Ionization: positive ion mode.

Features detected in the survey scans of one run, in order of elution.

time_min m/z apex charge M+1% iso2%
3.34 848.263 5.6e3 - - -
3.34 696.344 5.3e3 3 99 -
3.34 779.517 5.1e3 - - -
3.34 712.369 5.0e3 - - -
3.34 664.747 4.8e3 - - -
3.34 944.065 6.7e3 - - -
3.34 996.509 5.2e3 - - -
3.34 237.002 4.8e3 - - -
3.34 603.958 4.5e3 3 102 -
3.35 240.150 1.8e4 - - -
3.35 849.860 8.7e3 - - -
3.35 769.794 8.4e3 - - -
3.35 603.286 8.1e3 - - -
3.35 849.962 7.9e3 - - -
3.35 598.312 6.6e3 2 59 -
3.35 848.465 4.4e3 - - -
3.35 846.467 1.8e4 - - -
3.35 738.137 1.1e4 2 50 -
3.35 738.393 9.7e3 - - -
3.35 708.389 7.4e3 2 45 -
3.35 944.174 6.0e3 - - -
3.35 370.504 5.2e3 3 57 -
3.35 850.165 4.7e3 - - -
3.36 536.280 3.5e4 2 60 -
3.36 940.405 1.3e4 - - -
3.36 738.384 8.8e3 - - -
3.36 279.092 8.6e3 - - -
3.36 940.517 8.3e3 - - -
3.36 846.670 6.5e3 - - -
3.36 944.285 6.3e3 - - -
3.36 848.364 5.3e3 - - -
3.36 944.400 4.8e3 - - -
3.36 942.517 4.5e3 - - -
3.36 944.513 4.4e3 - - -
3.36 940.180 3.5e4 - - -
3.36 940.292 2.2e4 - - -
3.36 846.568 1.1e4 - - -
3.36 272.933 7.2e3 - - -
3.36 737.892 6.4e3 1 43 -
3.36 940.624 4.7e3 - - -
3.37 942.392 8.3e3 - - -
3.37 566.808 5.7e3 - - -
3.37 927.435 5.7e3 2 89 -
3.37 639.030 4.9e3 3 81 -
3.37 942.404 6.9e3 - - -
3.38 887.941 1.1e4 - - -
3.38 566.564 4.8e3 - - -
3.39 998.750 2.1e4 - - -
3.39 819.437 4.8e3 2 121 -
3.39 830.353 2.1e4 - - -
3.39 755.237 9.3e3 - - -
3.39 655.955 7.9e3 - - -
3.39 922.840 7.9e3 - - -
3.39 656.156 7.7e3 - - -
3.39 819.690 6.8e3 2 62 -
3.39 692.300 6.7e3 - - -
3.39 656.355 5.2e3 - - -
3.39 919.440 5.2e3 2 100 -
3.39 922.954 5.1e3 - - -
3.39 655.752 4.8e3 - - -
3.39 625.940 4.6e3 - - -
3.40 922.617 1.3e4 - - -
3.40 922.505 1.2e4 - - -
3.41 922.393 9.9e3 3 105 -
3.41 991.372 8.0e3 - - -
3.41 427.676 6.7e3 2 38 -
3.41 655.341 4.7e3 - - -
3.41 991.125 7.9e3 - - -
3.41 692.385 4.8e3 - - -
3.42 991.249 9.3e3 - - -
3.42 473.276 8.2e3 2 53 -
3.42 388.193 2.7e4 2 40 -
3.42 654.145 1.5e4 - - -
3.42 654.342 1.5e4 - - -
3.42 654.543 9.8e3 - - -
3.42 545.287 9.3e3 3 68 -
3.42 653.944 8.3e3 1 34 -
3.42 991.438 7.4e3 - - -
3.42 545.119 6.3e3 3 151 -
3.42 654.745 5.3e3 - - -
3.42 760.581 4.6e3 - - -
3.43 203.063 1.3e4 - - -
3.43 805.384 6.3e3 - - -
3.43 805.589 5.2e3 - - -
3.43 805.182 5.1e3 - - -
3.44 646.321 7.3e3 3 97 -
3.44 968.972 6.2e3 2 102 -
3.45 637.867 1.1e4 - - -
3.46 545.643 8.1e3 3 99 -
3.46 638.016 7.3e3 3 164 -
3.47 648.941 6.0e3 - - -
3.47 775.711 1.6e4 - - -
3.47 835.230 1.5e4 - - -
3.47 573.280 1.3e4 2 58 -
3.47 255.945 1.3e4 - - -
3.47 904.667 1.0e4 - - -
3.47 395.172 9.4e3 3 54 -
3.47 648.741 9.2e3 - - -
3.47 648.541 8.9e3 - - -
3.47 592.254 8.7e3 2 59 -
